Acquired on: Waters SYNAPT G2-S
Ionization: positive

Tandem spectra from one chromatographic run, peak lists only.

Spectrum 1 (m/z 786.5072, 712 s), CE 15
> 40 %: [316.1900, 561.1425, 562.8264, 633.5297, 637.2044, 708.1994, 732.7964, 733.1314, 767.4768, 783.3783]
10–40 %: [220.7933, 357.2247, 500.2948, 539.3248, 567.8748, 586.1244, 655.7584, 671.2227, 696.9185, 723.8442, 729.4647, 748.3423, 753.9832, 755.2838, 762.2396, 762.2614, 784.6731, 784.7018]

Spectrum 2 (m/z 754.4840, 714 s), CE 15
> 40 %: [292.8456, 387.2366, 469.9514, 476.2899, 510.5157, 522.5756, 538.3262, 541.3571, 560.3871, 623.8901, 631.5359, 674.0401, 690.4406, 703.0496, 708.2938, 720.2000, 724.6854, 730.8055, 740.8589, 741.0493, 741.4613, 743.6272, 743.8880, 743.9405, 744.4042, 752.6902, 752.9581, 754.4828]

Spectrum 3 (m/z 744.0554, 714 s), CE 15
> 40 %: [89.0612, 133.0845, 447.9264, 469.8792, 469.9630, 475.8123, 484.3036, 514.5730, 526.5745, 538.6759, 540.5895, 547.3416, 549.1337, 563.3419, 571.0276, 576.8413, 597.7183, 607.8627, 618.3949, 645.4171, 650.4065, 677.2080, 706.1146, 710.4310, 719.4700, 721.4651, 723.7751, 725.0226]

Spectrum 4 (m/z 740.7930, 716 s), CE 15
> 40 %: [310.1962, 359.1047, 483.3015, 499.9829, 579.2561, 585.3442, 635.0587, 701.9574, 705.8008, 708.2154, 715.2451, 717.4182, 717.4449, 721.8821, 722.0085, 726.5519, 732.7124, 733.8514, 734.3221, 737.2183, 739.0892]
10–40 %: [133.0862, 420.2613, 562.3489, 569.8596, 706.6240, 735.4507, 736.6842]

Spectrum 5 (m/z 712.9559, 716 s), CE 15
> 40 %: [359.2226, 419.7430, 461.2860, 470.0783, 476.0560, 500.3105, 509.2969, 532.2068, 537.6717, 562.6074, 571.8738, 575.1536, 578.3679, 582.0212, 591.3702, 606.3721, 606.5052, 615.5635, 626.1017, 666.1567, 684.2774, 685.9301, 688.9659, 694.9503, 700.0572, 708.2707]
10–40 %: [627.1815, 679.4197]

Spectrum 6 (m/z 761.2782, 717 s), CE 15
> 40 %: [104.0686, 541.6398, 546.2901, 564.3362, 614.3959, 616.6909, 633.6289, 668.1923, 668.9318, 689.7802, 697.2402, 697.5165, 706.2490, 706.7302, 709.4376, 715.1044, 726.8570, 728.0668, 730.8009, 731.9645, 736.3334, 742.2538, 747.4544, 749.4343, 751.1458, 753.4680, 755.7484, 761.2772]

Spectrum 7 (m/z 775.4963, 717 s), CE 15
> 40 %: [358.2115, 388.6571, 467.7796, 564.3151, 638.8931, 645.2015, 670.1816, 734.1078, 740.1050, 748.6501, 756.2555, 765.4371, 770.7388, 771.7505, 775.4971]
10–40 %: [343.7109, 530.8757, 560.3510, 598.3093, 628.6378, 635.4072, 702.0779, 716.8702, 720.4337, 725.4365, 731.9996, 765.7379, 771.3871]

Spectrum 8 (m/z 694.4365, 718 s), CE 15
> 40 %: [89.0592, 213.1096, 406.8495, 448.2933, 478.7893, 504.3263, 519.9732, 569.6128, 581.8620, 600.1299, 611.3596, 633.7048, 645.0654, 658.8895, 668.4062, 681.4399, 681.7598, 682.4301, 682.6299, 694.4427]
10–40 %: [205.1641, 407.8516, 430.8870, 542.0334, 625.8749, 651.7426, 659.4321, 680.9062]

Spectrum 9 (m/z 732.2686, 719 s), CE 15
> 40 %: [246.7716, 288.9908, 418.2397, 476.5397, 506.7217, 532.3374, 565.9471, 587.0344, 592.3539, 605.8822, 624.2534, 629.7656, 635.0667, 673.7719, 687.1058, 692.1505, 696.2021, 700.7822, 706.6663, 714.5428, 715.0886, 720.8024, 721.0332, 721.2599, 723.4553, 723.6682, 726.2411, 730.6278]

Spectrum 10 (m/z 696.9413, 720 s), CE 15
> 40 %: [219.2664, 402.0074, 409.2555, 464.0854, 505.5550, 518.1213, 523.3250, 545.3304, 574.6042, 589.5646, 613.9788, 639.4131, 669.0579, 669.4066, 679.4320, 679.9276, 684.5617, 685.4332, 688.4343, 693.9915, 696.9472]
10–40 %: [444.7716, 464.7632, 519.6996, 593.8706, 633.8657, 686.9276, 694.9267]

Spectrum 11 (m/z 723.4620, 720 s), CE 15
> 40 %: [89.0603, 229.1403, 368.8738, 435.9305, 467.5357, 475.7851, 512.0179, 517.0945, 556.0899, 625.1526, 651.3880, 664.9207, 665.5496, 677.3876, 684.7709, 688.9310, 690.2595, 695.7513, 701.7894, 712.4351, 717.9449, 721.9409, 723.4656]
10–40 %: [366.2369, 568.6781, 656.4097, 659.6176, 711.7894]

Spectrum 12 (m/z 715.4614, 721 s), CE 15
> 40 %: [159.1369, 193.1293, 461.7780, 487.9851, 491.7960, 496.8142, 497.3331, 503.9705, 532.9939, 561.3464, 563.1080, 577.3512, 585.3436, 595.1839, 597.3759, 601.3796, 622.0580, 638.4246, 654.6697, 659.4031, 669.1019, 680.4899, 683.4880, 695.6670, 699.4502, 704.4428, 707.5611, 715.4656]

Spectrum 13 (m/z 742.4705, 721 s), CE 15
> 40 %: [89.0618, 373.7238, 416.7561, 455.0797, 491.5487, 555.8732, 557.0188, 578.3633, 581.5377, 605.3878, 606.8781, 609.6209, 611.1172, 637.6367, 657.4189, 684.8042, 690.0928, 690.6593, 691.6601, 695.9227, 697.2392, 701.9490, 714.1714, 728.6579, 729.7130, 734.1553, 735.0571, 740.6822]

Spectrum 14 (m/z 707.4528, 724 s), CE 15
> 40 %: [335.1049, 383.8931, 411.7440, 445.9348, 486.3028, 529.5787, 551.8524, 573.3555, 600.3026, 602.3525, 633.8757, 648.9711, 702.3185, 707.4572]
10–40 %: [188.2239, 280.9048, 311.7835, 438.7644, 496.5439, 533.3358, 543.0109, 546.4239, 561.8989, 613.8087, 647.0873, 678.5746, 694.0462, 698.7143]

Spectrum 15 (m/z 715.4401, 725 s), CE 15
> 40 %: [473.1672, 564.3573, 689.7778, 692.2717, 705.5771, 709.5825]
10–40 %: [92.9466, 437.9385, 505.3225, 514.9874, 519.3246, 543.9924, 565.2559, 569.2162, 577.3384, 577.5643, 627.1911, 640.0714, 644.7468, 650.6537, 652.1540, 654.3950, 659.4244, 664.7548, 681.0093, 691.4445, 701.7616, 706.4401]

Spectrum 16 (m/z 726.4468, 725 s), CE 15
> 40 %: [136.0806, 179.1150, 336.7075, 491.4886, 502.8245, 540.0869, 552.6730, 648.4261, 650.1021, 706.1978, 712.2358, 716.2802, 717.7057, 726.4462]
10–40 %: [89.0607, 227.1272, 341.2279, 380.2450, 438.7867, 544.4054, 549.0651, 575.4679, 583.0137, 632.8959, 637.4139, 659.9387, 666.7576, 712.0394]

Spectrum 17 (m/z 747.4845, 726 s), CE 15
> 40 %: [319.3277, 386.9174, 397.8579, 445.2759, 453.2862, 511.6075, 592.3494, 603.6359, 714.8062, 725.7966, 733.2561, 737.6816, 737.9233, 741.2126, 741.4737, 743.9943, 744.4701]
10–40 %: [378.8872, 395.2610, 434.5009, 541.8677, 549.3242, 630.1332, 649.7556, 687.6459, 692.3082, 723.4613, 732.4543]

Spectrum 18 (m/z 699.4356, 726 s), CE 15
> 40 %: [145.1239, 194.1041, 387.8997, 421.2612, 472.8925, 552.6731, 555.5413, 566.8372, 574.3506, 577.7209, 587.8594, 615.5274, 617.2098, 620.8979, 624.8121, 632.7996, 643.5952, 643.9034, 651.4009, 651.6072, 653.6483, 665.4095, 671.0146, 678.9049, 683.6476, 694.4608, 699.4254, 699.4423]

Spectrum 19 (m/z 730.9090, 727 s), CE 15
> 40 %: [489.4672, 559.3431, 564.8503, 607.4897, 699.6438, 701.5256, 703.0941, 717.9443]
10–40 %: [381.9051, 433.2563, 492.5054, 495.3127, 503.3126, 526.0487, 526.0740, 566.7726, 568.5395, 592.1329, 599.7762, 619.1155, 637.3903, 655.4905, 670.9741, 675.4153, 710.4189, 715.7182, 722.4417, 729.2240]

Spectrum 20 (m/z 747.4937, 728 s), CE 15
> 40 %: [117.0918, 147.1046, 494.3160, 501.1372, 508.4095, 512.0945, 552.2601, 555.5073, 566.5930, 568.8365, 569.2369, 591.3702, 606.0698, 656.4155, 672.2328, 672.8286, 680.9224, 688.7742, 689.4302, 699.4402, 720.4244, 721.0486, 724.2064, 736.8639, 745.9788]
10–40 %: [164.1135, 401.1584, 688.7546]

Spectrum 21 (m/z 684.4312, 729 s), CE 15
> 40 %: [450.0313, 535.3331, 577.0262, 589.9561, 620.3968, 662.4302, 667.3490, 674.6328, 675.9108, 677.8533, 682.9246, 684.4293]
10–40 %: [70.9232, 252.0183, 449.2687, 478.3203, 488.9877, 524.6001, 535.3085, 538.8080, 558.3359, 560.3170, 565.6885, 659.4089, 661.3669, 663.4320, 672.0462, 678.9224]

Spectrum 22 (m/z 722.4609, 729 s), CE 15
> 40 %: [305.0301, 386.2440, 423.5127, 537.3473, 555.8467, 576.8748, 593.9438, 671.4158, 675.7534, 686.6787, 700.0942, 703.5674, 722.4578]
10–40 %: [424.2491, 438.2747, 468.8887, 469.0857, 508.7346, 543.8364, 566.7460, 583.7576, 595.3598, 643.9131, 651.7321, 659.7499, 661.3840, 700.1531, 705.1537]

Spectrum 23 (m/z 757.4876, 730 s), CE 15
> 40 %: [184.0755, 229.1390, 460.7777, 486.0370, 567.7350, 670.0842, 698.9292, 722.3199, 733.2576, 734.4044, 738.4761, 747.2596, 755.6820, 755.9709]
10–40 %: [89.0602, 133.0895, 436.2547, 491.8004, 509.3190, 529.8871, 578.1906, 597.7198, 617.0626, 693.4244, 709.4645, 724.4362, 735.8511, 744.6507]

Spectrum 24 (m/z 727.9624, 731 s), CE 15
> 40 %: [154.1944, 268.2752, 414.4737, 430.7715, 460.9503, 475.2850, 476.0533, 517.3283, 530.1480, 552.9671, 567.9299, 604.9440, 633.4753, 640.3976, 649.0255, 655.7599, 661.4126, 692.6509, 694.6700, 706.0988, 709.4347, 716.1245, 716.2737, 717.5377, 719.3068, 721.4462, 724.3306, 726.2460]

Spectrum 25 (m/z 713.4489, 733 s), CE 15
> 40 %: [171.1186, 243.8177, 397.7361, 423.7635, 441.9206, 463.6886, 465.2893, 495.3710, 532.8051, 578.0969, 586.5506, 589.5408, 592.0569, 617.6249, 631.7843, 635.5894, 646.8278, 653.1472, 653.6691, 669.5319, 682.2477, 685.6662, 693.2634, 698.0944, 702.8371]
10–40 %: [383.8954, 577.0499, 695.6826]

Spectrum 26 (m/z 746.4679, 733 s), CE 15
> 40 %: [385.7993, 425.2597, 489.7974, 493.0623, 518.3229, 518.7160, 519.1253, 528.9908, 537.3596, 548.5980, 599.6282, 602.7773, 626.4031, 634.8843, 653.7540, 669.4380, 671.9278, 694.4175, 712.9033, 735.8036, 737.9963, 741.4862]
10–40 %: [191.1221, 309.1795, 404.2511, 488.3183, 557.3853, 680.0967]

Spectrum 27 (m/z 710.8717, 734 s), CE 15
> 40 %: [676.8249]
10–40 %: [106.9510, 352.1990, 389.7391, 412.2424, 415.2611, 456.2677, 513.3129, 522.2759, 523.9836, 533.3273, 553.6764, 555.5886, 573.1247, 583.0343, 633.9263, 636.3995, 636.8903, 642.3812, 646.4092, 649.6296, 666.0975, 673.4366, 689.2581, 694.4379, 695.0889, 696.0898, 696.4666]

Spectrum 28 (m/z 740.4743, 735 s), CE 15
> 40 %: [612.1227, 709.7142, 710.6320, 713.4409, 725.4450, 740.4773]
10–40 %: [210.1152, 423.2565, 446.3469, 461.2633, 491.2596, 509.3302, 519.9857, 591.3727, 626.3974, 642.8853, 646.7307, 655.5408, 656.3638, 660.7160, 678.1603, 680.7347, 684.2004, 685.8256, 712.8734, 725.9611, 727.0471, 738.4716]

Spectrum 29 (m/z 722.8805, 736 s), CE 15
> 40 %: [74.0442, 112.0971, 137.9386, 142.9606, 367.9447, 403.2252, 404.2023, 465.9918, 519.3325, 563.1850, 572.3394, 581.6998, 598.6716, 629.3690, 641.6613, 647.4298, 653.4039, 654.0586, 663.1458, 665.4228, 686.2205, 688.3221, 709.4404, 710.7256, 711.6135, 714.4509, 715.3905, 718.1133]

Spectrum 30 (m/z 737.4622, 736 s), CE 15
> 40 %: [398.7294, 519.3348, 523.6621, 547.0220, 560.5942, 570.8657, 650.1611, 677.9222, 715.1510, 722.8158, 735.8427]
10–40 %: [426.2653, 531.8519, 538.3459, 563.3480, 588.0007, 611.3414, 629.4478, 643.3903, 666.3965, 667.4120, 675.5748, 679.4989, 696.4166, 703.5450, 713.5854, 716.8762, 724.9653]

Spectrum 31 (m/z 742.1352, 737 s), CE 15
> 40 %: [159.1163, 294.1857, 386.7583, 389.8175, 416.2534, 467.2703, 490.2983, 505.5599, 513.3015, 571.5481, 600.6059, 601.1054, 601.6665, 635.4081, 636.0598, 645.4014, 677.2025, 695.1405, 706.1029, 706.6839, 711.6141, 715.7418, 728.9614, 733.1112, 739.4278]
10–40 %: [381.2217, 694.4797, 703.8981]

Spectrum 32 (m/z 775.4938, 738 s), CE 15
> 40 %: [375.9476, 432.8879, 451.0310, 546.0827, 622.5544, 686.2128, 690.4293, 709.7036, 722.2089, 723.9769, 724.1602, 742.9407, 746.4784, 759.7900, 765.2194, 767.4846, 768.6144, 771.8881, 773.7823, 775.4823]
10–40 %: [52.9144, 101.0585, 308.2156, 463.8806, 481.7917, 490.6951, 532.9941, 747.4783]

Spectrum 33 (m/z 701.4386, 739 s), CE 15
> 40 %: [123.8899, 352.0237, 420.7557, 442.0158, 488.3627, 567.0994, 598.8365, 616.7931, 621.0697, 648.0869, 680.0968, 680.9040, 691.6464, 691.8310, 691.9288, 694.9388]
10–40 %: [122.1182, 163.2080, 357.8796, 508.9843, 626.3881, 632.4013, 635.7163, 661.5809, 669.5881, 672.9219, 677.4193, 699.5269]

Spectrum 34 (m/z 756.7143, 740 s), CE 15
> 40 %: [184.0765, 498.7184, 508.8086, 609.8926, 611.2057, 624.6202, 640.8232, 715.9461, 729.7427, 737.4688, 741.0716, 748.4786, 753.2666]
10–40 %: [338.6565, 416.2585, 416.7533, 505.3153, 539.7917, 557.3442, 600.1670, 616.7322, 629.3895, 633.1398, 653.4059, 674.4353, 720.0721, 735.9557, 740.2421]

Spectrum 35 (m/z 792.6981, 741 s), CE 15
> 40 %: [402.7388, 435.9358, 563.0984, 607.3725, 637.8688, 665.4086, 679.4302, 684.4183, 707.7823, 711.0352, 726.0601, 737.2363, 739.0414, 743.7963, 756.7278, 761.1110, 768.7927, 773.8873, 781.6948, 782.2930, 784.6170]
10–40 %: [475.7852, 497.3372, 573.8568, 606.3563, 625.6446, 768.1478, 788.2931]

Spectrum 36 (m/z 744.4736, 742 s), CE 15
> 40 %: [133.0854, 248.9531, 437.2776, 468.0410, 484.3132, 496.3130, 515.8012, 519.3234, 537.1201, 572.3514, 576.6406, 639.3858, 641.4030, 644.5691, 646.0659, 656.1501, 665.9012, 666.0731, 694.2303, 702.4340, 702.6678, 716.4423, 724.4702, 734.1311, 739.5171, 740.1380, 742.7928, 742.8164]

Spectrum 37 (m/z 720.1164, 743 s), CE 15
> 40 %: [117.0925, 471.5375, 549.6825, 592.3775, 615.3921, 635.6409, 650.6627, 662.1561, 668.0583, 680.7674, 684.4406, 704.0914, 711.8713, 716.1859]
10–40 %: [89.0592, 278.1618, 488.9781, 556.0258, 585.3704, 615.7782, 647.9161, 648.7383, 648.8354, 667.7228, 696.0917, 709.4485, 713.4466, 716.9499]

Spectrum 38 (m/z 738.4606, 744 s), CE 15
> 40 %: [128.9444, 452.5361, 537.8328, 576.3671, 599.3559, 626.9905, 673.6065, 675.1086, 688.2546, 712.5816, 720.0944, 723.6625, 726.1260, 732.5142, 738.4711]
10–40 %: [153.9139, 180.8626, 563.3455, 602.8683, 606.0494, 637.8008, 670.0810, 680.9235, 693.4315, 694.9525, 714.7808, 729.2112, 738.4595]

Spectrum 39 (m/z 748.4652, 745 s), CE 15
> 40 %: [124.0818, 278.2359, 324.1196, 401.3578, 411.9084, 432.4064, 460.8011, 474.8944, 489.5014, 503.9935, 549.3438, 558.0046, 579.3626, 581.0417, 581.9500, 593.0271, 601.3616, 627.8795, 633.8622, 647.0691, 682.0504, 696.1055, 716.2326, 717.7975, 735.0719, 737.8715, 742.2012, 748.4586]

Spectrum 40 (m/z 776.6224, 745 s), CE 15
> 40 %: [131.1601, 205.1418, 315.1159, 446.2867, 497.2971, 499.9650, 501.2792, 507.5717, 560.5956, 573.3060, 584.3583, 611.7207, 655.3840, 656.2179, 672.9910, 682.4907, 700.9929, 703.7675, 723.9681, 739.8212, 742.8835, 759.6636, 765.9709, 768.1506, 773.6484]
10–40 %: [480.2864, 508.4948, 615.3633]

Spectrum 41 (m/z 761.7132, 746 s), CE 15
> 40 %: [213.1121, 316.6868, 446.2727, 454.9295, 517.3379, 533.9271, 552.0969, 569.3749, 578.6854, 593.0989, 686.1804, 759.9783]
10–40 %: [175.0966, 327.1895, 442.2921, 442.5170, 460.5164, 512.8004, 513.9930, 519.8091, 569.0121, 583.1202, 611.7191, 646.6570, 670.6421, 708.4665, 712.4478, 747.9647]

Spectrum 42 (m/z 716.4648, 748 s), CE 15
> 40 %: [473.4485, 511.0738, 531.6729, 568.9164, 569.8690, 575.0876, 583.0367, 605.5320, 665.0902, 681.0319, 713.7313]
10–40 %: [379.8885, 387.2321, 441.2162, 452.0725, 542.3264, 556.1013, 594.5475, 627.0454, 639.9855, 642.4122, 671.3818, 673.9279, 683.8464, 686.9224, 686.9351, 689.6185, 702.4488]

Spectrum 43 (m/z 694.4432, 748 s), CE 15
> 40 %: [89.0604, 103.0780, 193.1348, 432.9231, 466.2940, 482.7911, 513.3099, 529.8242, 570.3613, 574.6855, 621.9048, 624.4849, 624.7824, 627.7183, 659.5980, 662.1622, 665.3956, 666.3365, 686.0152, 686.6614, 694.4346]
10–40 %: [117.0941, 326.2168, 470.6633, 523.9857, 562.0233, 635.6501, 660.4205]

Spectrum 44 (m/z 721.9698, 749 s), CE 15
> 40 %: [101.0593, 249.8006, 260.1649, 483.3112, 542.9368, 565.6976, 592.0317, 617.8951, 650.7439, 681.9159, 687.5150, 693.6363, 705.3018, 705.4575, 714.1230, 716.9430]
10–40 %: [146.9788, 360.2093, 455.6530, 498.2696, 498.2836, 520.3223, 525.3501, 579.7300, 602.4801, 680.6583, 700.4289, 710.9357]

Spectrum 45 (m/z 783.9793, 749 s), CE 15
> 40 %: [394.0399, 469.0320, 492.2802, 519.3170, 537.0790, 582.8497, 602.0491, 692.2385, 701.4212, 710.7897, 717.4453, 717.4700, 721.2441, 743.2896, 749.0481, 759.9648, 763.9766, 768.9321, 771.2683, 774.7617, 782.2802]
10–40 %: [432.7591, 480.2768, 552.8462, 679.4283, 690.9531, 738.7742, 773.6943]

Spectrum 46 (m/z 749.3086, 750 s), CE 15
> 40 %: [393.2623, 418.2771, 446.2873, 452.2769, 526.3245, 547.3436, 550.9547, 559.1204, 574.3612, 597.1146, 634.6288, 643.6554, 645.3940, 669.6534, 685.8018, 688.0011, 728.2202, 736.3259, 746.0876]
10–40 %: [422.2675, 501.5608, 553.9431, 582.8828, 662.9799, 671.4179, 722.2197, 723.3703, 732.2618]

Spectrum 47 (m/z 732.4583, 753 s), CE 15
> 40 %: [177.1133, 186.1290, 315.1796, 358.7106, 381.9020, 382.9392, 412.2388, 420.7420, 439.4791, 478.9796, 528.0391, 568.3619, 635.2348, 672.6731, 696.7142, 699.9921, 703.4684, 716.7856, 720.9322, 723.9409, 727.0778, 732.4666]
10–40 %: [329.2084, 357.7246, 397.8993, 531.3481, 650.7234, 651.9557]

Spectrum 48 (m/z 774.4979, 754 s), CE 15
> 40 %: [269.9240, 315.1818, 319.7491, 345.1029, 636.8779, 652.2363, 661.9116, 664.4270, 665.0302, 673.9031, 677.4546, 709.0408, 715.7592, 725.4399, 740.2333, 748.2789, 758.1221, 762.0562]
10–40 %: [289.1806, 417.2482, 470.2903, 543.2695, 629.9979, 710.9432, 716.7932, 744.0848, 768.9656, 769.6454]

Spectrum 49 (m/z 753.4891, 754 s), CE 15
> 40 %: [383.9807, 552.0737, 559.6628, 583.9824, 612.2458, 634.2026, 643.3989, 670.7512, 714.4611, 735.2571, 753.4859]
10–40 %: [388.4201, 425.7617, 469.9489, 478.2941, 538.6602, 541.0972, 559.0992, 570.3441, 607.1794, 618.4995, 629.8804, 697.4343, 707.9216, 731.9639, 742.8248, 745.3030, 745.5898]

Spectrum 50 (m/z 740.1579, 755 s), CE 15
> 40 %: [298.1877, 502.5124, 517.9947, 543.0131, 549.5731, 554.0109, 610.7192, 618.7357, 622.8789, 630.0734, 661.0771, 662.9424, 670.4044, 726.0593, 730.4574, 730.5986]
10–40 %: [202.1249, 231.7573, 342.2256, 497.3133, 512.2946, 547.9980, 551.1285, 620.1951, 651.6522, 694.9648, 718.6089, 732.4996]

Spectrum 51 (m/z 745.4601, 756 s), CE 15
> 40 %: [272.2325, 493.1290, 505.2920, 549.5878, 580.5300, 589.3628, 621.6326, 689.5839, 693.0214, 694.1609, 706.0967, 709.9487, 714.7766, 717.4595, 720.9067, 730.9514, 735.6879, 735.7934, 735.8182, 742.4758]
10–40 %: [188.8720, 289.9319, 358.0205, 465.5002, 465.9566, 584.5444, 606.6662, 742.4553]
